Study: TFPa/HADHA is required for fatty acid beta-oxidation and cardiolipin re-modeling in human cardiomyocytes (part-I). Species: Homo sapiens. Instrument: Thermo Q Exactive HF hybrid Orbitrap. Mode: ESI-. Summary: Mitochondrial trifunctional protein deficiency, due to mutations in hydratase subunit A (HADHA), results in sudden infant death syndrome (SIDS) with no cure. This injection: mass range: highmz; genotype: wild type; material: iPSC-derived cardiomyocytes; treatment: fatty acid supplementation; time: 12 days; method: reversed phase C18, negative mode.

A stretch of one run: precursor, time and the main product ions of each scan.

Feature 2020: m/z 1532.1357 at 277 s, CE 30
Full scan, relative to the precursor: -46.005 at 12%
#Peak m/z,norm. int.
94.2255,18
94.4541,19
126.9999,100
159.6822,18
197.0312,17
226.8220,16
304.2367,74
304.2705,19
747.9363,19
1045.3749,19

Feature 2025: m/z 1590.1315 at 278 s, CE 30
#Peak m/z,norm. int.
103.7481,16
105.7244,17
110.7815,18
131.8116,18
152.9956,22
190.9792,16
241.0103,20
283.2644,70
304.2485,90
305.2507,30
887.5648,100
1414.8486,19
1432.0592,20

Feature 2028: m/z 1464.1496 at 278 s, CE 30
#Peak m/z,norm. int.
78.9577,18
168.0421,22
687.5450,100

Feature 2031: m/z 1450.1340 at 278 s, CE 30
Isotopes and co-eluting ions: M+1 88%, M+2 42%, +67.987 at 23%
#Peak m/z,norm. int.
78.9579,31
168.0422,31
304.2422,9
657.4540,2
687.5455,100
710.8724,3
715.3877,2
956.8372,2
1291.5416,2

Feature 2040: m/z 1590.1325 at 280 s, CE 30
#Peak m/z,norm. int.
72.1787,10
148.4119,10
154.9458,9
157.6494,10
168.9401,12
197.7685,13
213.0787,11
241.0125,16
283.2642,24
289.6219,11
304.2641,32
305.2496,23
317.6072,10
419.2567,12
627.9660,11
669.7671,10
887.5694,100

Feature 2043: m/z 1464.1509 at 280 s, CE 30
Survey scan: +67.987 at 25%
#Peak m/z,norm. int.
78.9577,24
78.9803,4
91.8912,4
168.0419,27
304.2411,20
455.2157,4
687.5435,100
711.9691,7
1036.2089,4
1063.4990,5

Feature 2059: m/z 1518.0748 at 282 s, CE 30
#Peak m/z,norm. int.
76.3314,16
107.8793,18
126.0545,16
131.7519,16
135.9057,17
152.9945,28
272.8342,15
283.2640,100
304.2301,36
419.2573,32
437.2628,17
710.6315,21
725.5131,37
812.5392,66
912.3184,24

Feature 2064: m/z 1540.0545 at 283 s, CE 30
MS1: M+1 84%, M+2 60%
#Peak m/z,norm. int.
78.9580,18
121.1153,10
125.7557,11
152.9948,65
262.0129,12
283.2646,52
284.7563,12
288.8304,12
304.2479,55
305.2480,15
308.5120,13
314.5757,13
419.2570,13
710.8359,13
712.6531,13
834.5349,100

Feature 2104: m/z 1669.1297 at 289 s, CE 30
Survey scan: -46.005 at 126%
#Peak m/z,norm. int.
74.3446,18
78.9580,19
97.4673,20
107.7461,20
117.3420,24
192.2438,20
241.0119,38
283.2644,42
304.2318,95
305.2494,37
423.0692,22
713.5743,33
887.5537,100
888.5700,85
1208.2228,21
1553.3311,22

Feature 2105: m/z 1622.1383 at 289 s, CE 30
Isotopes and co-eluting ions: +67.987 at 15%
#Peak m/z,norm. int.
105.0123,10
128.9736,12
255.2321,61
303.2334,100
304.2451,61
309.0458,11
395.6432,12
408.9035,10
427.0892,13
722.1848,10
766.5465,13
1473.5214,10

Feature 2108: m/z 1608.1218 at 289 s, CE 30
#Peak m/z,norm. int.
83.6875,11
119.8090,10
157.0556,10
217.4216,12
255.2319,52
303.2339,100
304.2245,16
304.2638,21
507.6526,10
713.0465,19
713.2079,11
766.5390,76

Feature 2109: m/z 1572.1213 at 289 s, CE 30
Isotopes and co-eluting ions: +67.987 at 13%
#Peak m/z,norm. int.
75.9630,19
255.2331,87
272.6507,21
304.2392,100
328.0911,26
710.9451,28
716.5278,27
1303.6190,21

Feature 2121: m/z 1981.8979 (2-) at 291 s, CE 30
#Peak m/z,norm. int.
78.9577,22
109.3013,13
131.3410,13
134.7892,15
142.4750,14
152.9947,17
202.5934,14
255.2336,29
257.5490,15
283.2645,58
303.2324,100
304.2339,99
331.2635,20
641.1564,16
714.3079,14
751.5225,19
766.5405,23
1077.8917,15
3658.5649,17

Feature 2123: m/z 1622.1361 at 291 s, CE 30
#Peak m/z,norm. int.
71.5086,4
76.6739,4
78.9576,7
141.1265,4
168.0418,6
171.2578,4
183.8214,4
221.5890,4
255.2325,62
257.5236,4
283.2650,15
284.2691,5
303.2330,100
304.2333,20
375.9429,4
713.5353,6
763.8724,4
766.5403,96
1149.8553,5

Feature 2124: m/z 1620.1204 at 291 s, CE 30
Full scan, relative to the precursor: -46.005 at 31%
#Peak m/z,norm. int.
78.9578,29
134.5668,7
152.9949,42
182.5276,7
191.7354,8
257.2489,9
283.2632,100
304.2307,26
331.2634,10
373.3342,9
404.8174,9
407.9398,8
419.2591,11
476.3831,9
710.9452,13
751.5295,33
838.5587,12
935.7202,8
1039.4448,8
1120.3315,9

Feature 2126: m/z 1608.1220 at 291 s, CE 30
#Peak m/z,norm. int.
91.1090,9
97.6163,9
159.0084,9
179.9579,9
239.2615,8
255.2329,55
270.6973,9
275.3474,9
303.2336,100
304.2411,52
359.8697,8
367.1952,9
766.5441,71
1065.7664,9

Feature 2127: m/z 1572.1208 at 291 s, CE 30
#Peak m/z,norm. int.
91.4098,18
103.9538,19
253.2175,31
255.2324,100
304.2263,23
304.2594,58
501.0645,18
507.1267,17
710.9644,23
716.5206,25
1346.1089,24

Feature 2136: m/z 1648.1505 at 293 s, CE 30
#Peak m/z,norm. int.
86.0593,15
94.9300,16
98.9388,16
112.8455,18
121.7258,18
167.3985,20
255.2328,24
303.2315,78
304.2459,100
316.2123,18
496.7187,18
594.0587,19
710.8816,23
745.2651,21
792.5487,30
864.1010,19

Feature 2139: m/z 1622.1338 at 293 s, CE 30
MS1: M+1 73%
#Peak m/z,norm. int.
114.4089,22
128.5090,18
152.9950,33
163.5086,18
197.7055,17
219.9782,17
255.2316,31
283.2624,22
303.2313,38
304.2421,100
610.0231,18
713.2294,19
713.3572,30
747.7624,16
766.5346,37
783.1389,17
1145.6343,20
1173.0217,18

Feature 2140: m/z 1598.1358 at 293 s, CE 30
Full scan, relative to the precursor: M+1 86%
#Peak m/z,norm. int.
122.7017,25
144.2295,20
246.7339,22
250.8535,21
255.2321,100
303.2325,44
304.2606,89
423.0885,23
742.5369,82
766.5350,32
1492.4573,22

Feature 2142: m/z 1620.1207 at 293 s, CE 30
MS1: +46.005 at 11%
#Peak m/z,norm. int.
71.8008,18
100.3778,21
103.7661,22
118.4190,18
129.3875,20
152.9956,23
182.7905,20
209.4489,19
283.2649,30
304.2616,100
430.6478,25
452.5740,19
560.5782,19
713.5010,33
751.5244,26
787.3409,19
1383.6874,21

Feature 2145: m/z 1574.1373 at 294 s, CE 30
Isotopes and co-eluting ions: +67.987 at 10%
#Peak m/z,norm. int.
104.2814,9
145.8597,8
149.8948,9
255.2330,61
273.5307,9
279.2331,100
304.2542,37
742.5457,69
1012.9406,9
1245.3947,10
1364.8340,8
1399.8839,9

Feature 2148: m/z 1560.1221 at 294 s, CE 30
#Peak m/z,norm. int.
82.0542,6
90.7750,5
93.9352,7
95.1139,6
96.4037,6
103.5119,6
105.9170,5
106.9454,6
107.4690,5
141.8328,5
151.7242,6
155.0718,5
159.4167,6
160.8932,6
255.2327,45
279.2334,100
304.2252,11
304.2642,17
650.4802,7
713.4196,11
742.5424,68

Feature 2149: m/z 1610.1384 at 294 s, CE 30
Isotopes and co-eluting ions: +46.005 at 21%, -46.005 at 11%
#Peak m/z,norm. int.
70.2010,16
71.2166,16
82.6173,17
83.0764,20
99.1186,19
232.7228,21
281.2480,23
304.2510,100
392.3752,19
710.9201,24
1274.0671,20

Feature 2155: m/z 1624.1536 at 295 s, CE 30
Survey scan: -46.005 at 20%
#Peak m/z,norm. int.
90.9026,16
105.5670,17
111.0622,18
121.8085,18
255.2319,32
279.2326,100
281.2484,24
303.2310,34
304.2607,39
406.4026,17
673.4860,20
1271.5787,18
1442.2584,19

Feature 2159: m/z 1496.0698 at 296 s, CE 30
#Peak m/z,norm. int.
255.2328,64
303.2331,100
304.2359,32
370.8535,7
703.0599,7
710.8940,8
738.5068,51

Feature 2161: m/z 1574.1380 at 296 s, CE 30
#Peak m/z,norm. int.
255.2328,40
279.2330,100
304.2251,3
304.2652,3
742.5402,60

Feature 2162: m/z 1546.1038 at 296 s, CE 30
#Peak m/z,norm. int.
75.8131,10
78.9579,17
112.9267,9
128.2531,11
152.9949,38
201.0426,11
253.2455,9
281.2491,16
283.2644,100
304.2453,45
400.1419,10
419.2569,19
475.9029,9
538.2766,9
641.3235,10
701.5121,48
710.9677,16
781.9431,10
788.5492,22

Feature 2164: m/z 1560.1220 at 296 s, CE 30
#Peak m/z,norm. int.
92.8207,4
107.7167,4
151.6376,4
162.6434,5
168.0414,4
255.2344,38
279.2329,100
304.2590,22
332.9839,4
351.0559,4
742.5434,39
752.7698,4
761.9103,4
1444.3854,5

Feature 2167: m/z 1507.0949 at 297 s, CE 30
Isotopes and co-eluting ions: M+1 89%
#Peak m/z,norm. int.
120.5048,4
143.4032,4
224.5612,4
269.2487,100
269.2786,6
304.2331,19
304.2682,5
310.4149,4
310.7665,5
461.1374,5
710.8361,5
749.5386,54

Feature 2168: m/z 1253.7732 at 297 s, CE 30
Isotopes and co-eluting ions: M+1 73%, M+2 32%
#Peak m/z,norm. int.
71.0126,50
95.0125,44
101.0231,55
113.0234,64
304.2612,100
1253.7642,77

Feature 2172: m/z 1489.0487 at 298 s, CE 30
#Peak m/z,norm. int.
71.1021,6
256.1272,7
269.2485,100
304.2289,8
304.2613,13
328.2923,6
387.1702,7
416.2218,8
749.5330,31

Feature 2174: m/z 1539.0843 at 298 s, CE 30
#Peak m/z,norm. int.
73.6723,12
78.9576,21
83.1204,11
146.2178,10
148.5653,11
152.9947,50
227.1744,11
281.2492,17
283.2644,100
304.2648,22
386.4985,13
416.5547,12
419.2558,14
701.5112,44
710.8602,13
788.5460,61
947.9808,12
1191.4736,13
1377.1001,13

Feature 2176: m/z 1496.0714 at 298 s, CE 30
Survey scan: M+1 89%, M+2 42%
#Peak m/z,norm. int.
140.0110,4
255.2334,57
259.2438,5
279.1104,3
303.2331,100
304.2234,9
304.2639,11
399.8531,4
452.2740,4
469.0659,3
664.7958,4
712.1932,4
738.5095,69

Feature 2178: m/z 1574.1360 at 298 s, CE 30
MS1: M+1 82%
#Peak m/z,norm. int.
255.2333,42
279.2327,100
304.2462,54
437.2123,9
713.0071,13
742.5421,60
1429.2800,9

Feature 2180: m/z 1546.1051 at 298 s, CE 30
#Peak m/z,norm. int.
78.9579,25
98.6569,5
98.6655,6
152.9951,29
155.6478,6
281.2486,34
283.2641,100
304.2126,5
304.2532,32
365.9193,6
419.2586,22
437.2660,8
701.5128,28
788.5453,32
965.2485,7

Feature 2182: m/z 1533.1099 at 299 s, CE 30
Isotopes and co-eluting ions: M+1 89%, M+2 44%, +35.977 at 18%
#Peak m/z,norm. int.
71.7382,4
92.1132,3
152.9944,4
158.5695,4
172.1785,4
240.4396,4
269.2487,100
291.1575,4
304.2250,8
304.2647,12
712.5731,8
749.5346,45

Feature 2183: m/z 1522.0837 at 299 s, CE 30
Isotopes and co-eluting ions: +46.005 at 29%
#Peak m/z,norm. int.
72.8323,9
80.7359,9
81.1959,9
137.7025,8
198.3797,10
255.2334,49
269.2481,20
303.2340,100
304.2629,17
703.3849,10
710.8993,11
738.5104,65

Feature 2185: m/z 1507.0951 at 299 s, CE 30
#Peak m/z,norm. int.
73.4536,7
74.8693,6
77.7728,6
127.6652,6
269.2487,100
304.2574,38
749.5333,47

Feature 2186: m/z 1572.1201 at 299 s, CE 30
#Peak m/z,norm. int.
77.2656,8
78.9576,36
84.7649,8
135.9124,9
152.9948,52
281.2480,50
283.2645,100
304.2504,53
311.7298,10
417.2401,11
419.2557,45
526.6321,11
623.7374,9
701.5197,71
713.1463,17
788.5405,54
1310.1630,11

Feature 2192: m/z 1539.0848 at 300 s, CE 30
#Peak m/z,norm. int.
77.7471,8
78.9577,31
108.4769,8
110.1300,9
152.7161,7
152.7307,8
152.9947,54
226.0710,8
269.2473,14
281.2493,46
283.2642,100
304.2610,39
419.2568,13
422.8254,8
592.2421,8
627.4253,7
701.5113,51
788.5447,51
807.5591,8

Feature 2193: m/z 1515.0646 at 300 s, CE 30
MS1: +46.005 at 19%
#Peak m/z,norm. int.
79.1009,7
127.8236,7
136.2773,7
269.2486,100
304.2462,32
360.1425,8
556.2531,8
676.5024,9
710.9319,12
749.5300,46
958.2134,7
1121.7489,7

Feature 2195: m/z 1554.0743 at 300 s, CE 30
#Peak m/z,norm. int.
80.9974,14
101.4037,14
111.3407,16
116.9818,14
152.9947,31
261.2329,16
281.2479,31
283.2643,70
304.2422,100
413.8099,18
419.2608,23
701.5102,29
713.5968,24
788.5440,26
844.6595,20
929.6257,16
1514.1033,20

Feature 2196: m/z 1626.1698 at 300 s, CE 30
#Peak m/z,norm. int.
71.0736,20
83.0953,19
85.9482,18
117.5625,21
120.8912,19
162.5599,20
216.1166,18
239.7190,18
279.2340,100
280.2371,32
281.2484,44
304.2388,84
304.2741,23
328.3088,22
454.0457,20
454.2987,23
661.7222,21
710.9499,30
769.5569,31
1103.5011,19
1186.2064,20
1457.5394,24

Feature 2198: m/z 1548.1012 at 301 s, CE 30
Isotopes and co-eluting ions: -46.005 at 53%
#Peak m/z,norm. int.
78.5325,5
79.3852,4
84.9683,3
90.5961,3
140.0110,6
196.0392,4
259.2453,5
281.2487,61
303.2329,100
304.2435,27
330.7025,5
517.2698,4
764.5249,59
844.9558,4

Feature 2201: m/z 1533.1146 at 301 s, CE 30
#Peak m/z,norm. int.
76.1276,8
80.3801,8
80.9974,8
81.1855,9
99.1813,9
141.8673,8
171.9790,10
240.1342,7
269.2485,100
304.2269,17
304.2653,17
356.6361,9
410.1585,9
749.5403,63
1138.2031,12

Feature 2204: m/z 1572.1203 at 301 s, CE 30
#Peak m/z,norm. int.
78.9576,19
98.6446,13
118.4576,14
152.9949,51
281.2484,25
283.2647,100
304.2323,53
329.3089,12
400.3667,12
419.2539,25
701.5124,51
788.5500,41
996.8167,15
1360.3982,12
1510.0084,13

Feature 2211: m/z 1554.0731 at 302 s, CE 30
#Peak m/z,norm. int.
73.2049,18
81.6890,18
152.9949,66
271.6208,18
281.2490,40
283.2639,100
304.2471,89
348.9271,18
475.8501,17
701.5050,30
712.8207,28
788.5400,27
912.6689,19

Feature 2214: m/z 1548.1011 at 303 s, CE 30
#Peak m/z,norm. int.
85.5457,10
101.4350,11
207.3621,10
242.1639,10
281.2486,90
303.2325,100
304.2220,21
304.2610,53
712.2317,17
764.5219,50
831.7859,11
1317.5752,11

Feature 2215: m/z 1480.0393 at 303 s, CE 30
#Peak m/z,norm. int.
119.8701,9
128.1420,9
255.2328,55
279.2321,100
281.2463,30
303.2339,63
304.2354,41
343.7767,9
511.0377,11
710.9050,17
714.5046,17
764.5287,22
1174.8960,10

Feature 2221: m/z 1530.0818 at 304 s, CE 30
#Peak m/z,norm. int.
76.6927,11
130.2422,9
146.8080,9
281.2491,85
303.2318,100
304.2553,43
540.9527,9
710.8675,15
764.5286,68
1184.4960,11

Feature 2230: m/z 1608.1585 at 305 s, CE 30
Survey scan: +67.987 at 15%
#Peak m/z,norm. int.
87.1985,18
120.7958,20
126.9239,24
214.0111,20
218.9526,18
255.2331,38
303.2339,94
304.2589,91
305.2488,88
529.1164,23
713.3967,23
750.5451,24
768.5525,100
1218.8474,21

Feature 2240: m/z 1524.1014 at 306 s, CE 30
#Peak m/z,norm. int.
83.2670,4
174.4133,5
279.2328,100
281.2489,57
290.6343,5
301.8465,4
304.2218,8
304.2609,19
409.1271,4
740.5223,26
781.6827,5
814.9201,5
1049.2019,5

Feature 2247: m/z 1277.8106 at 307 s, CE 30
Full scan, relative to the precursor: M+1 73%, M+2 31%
#Peak m/z,norm. int.
87.0072,26
117.1098,11
290.0882,100
304.2274,25
304.2647,25
434.9850,13
644.5738,14
710.8411,14
1277.8003,28

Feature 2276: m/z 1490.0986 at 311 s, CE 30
#Peak m/z,norm. int.
98.9663,5
303.2328,100
304.2277,10
304.2641,11
426.8743,5
436.2832,8
567.9670,6
712.1367,7
722.5148,71

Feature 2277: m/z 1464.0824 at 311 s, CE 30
#Peak m/z,norm. int.
82.0158,5
93.8561,6
93.9613,5
117.9405,6
303.2327,100
304.2596,18
418.2755,7
436.2843,11
710.9258,9
722.5099,55
1347.3579,7

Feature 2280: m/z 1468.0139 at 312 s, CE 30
#Peak m/z,norm. int.
78.9579,7
87.0023,7
259.2432,8
261.2325,6
303.2326,100
304.2294,17
304.2665,14
317.1013,6
436.2840,11
553.0817,7
710.9047,9
722.5113,58
919.5691,6
1093.9926,8
1454.6304,7

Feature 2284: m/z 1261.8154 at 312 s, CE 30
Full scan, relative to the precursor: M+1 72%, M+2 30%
#Peak m/z,norm. int.
83.0130,8
87.0077,69
212.2029,9
290.0871,100
295.8102,9
304.2220,16
304.2600,23
324.9586,9
328.8160,8
710.8542,12
1194.7749,10
1261.8242,63

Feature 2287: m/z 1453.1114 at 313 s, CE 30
#Peak m/z,norm. int.
212.1386,8
303.2318,98
304.2268,9
304.2598,21
436.2844,11
722.5143,100

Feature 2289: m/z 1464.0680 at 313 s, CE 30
#Peak m/z,norm. int.
233.9543,15
266.7482,13
303.2321,98
304.2426,100
322.7858,13
444.7693,14
712.1480,25
722.5195,29
723.5359,14
995.0011,16
1391.4216,16

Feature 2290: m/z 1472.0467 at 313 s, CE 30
#Peak m/z,norm. int.
78.9577,14
303.2318,100
304.2405,89
329.2510,47
421.7972,18
712.4713,18
712.5981,25
722.5100,30
724.5370,17
748.5316,35
917.3051,18

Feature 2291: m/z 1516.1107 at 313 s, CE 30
#Peak m/z,norm. int.
103.1573,16
107.5877,19
195.4962,21
303.2321,100
304.2296,25
304.2637,34
710.9210,27
711.0436,26
722.5111,31

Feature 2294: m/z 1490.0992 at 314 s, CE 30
#Peak m/z,norm. int.
83.0153,16
198.1671,16
303.2328,100
304.2621,37
427.1506,19
428.1498,23
609.7051,21
722.5114,75
738.3495,20
800.2198,20
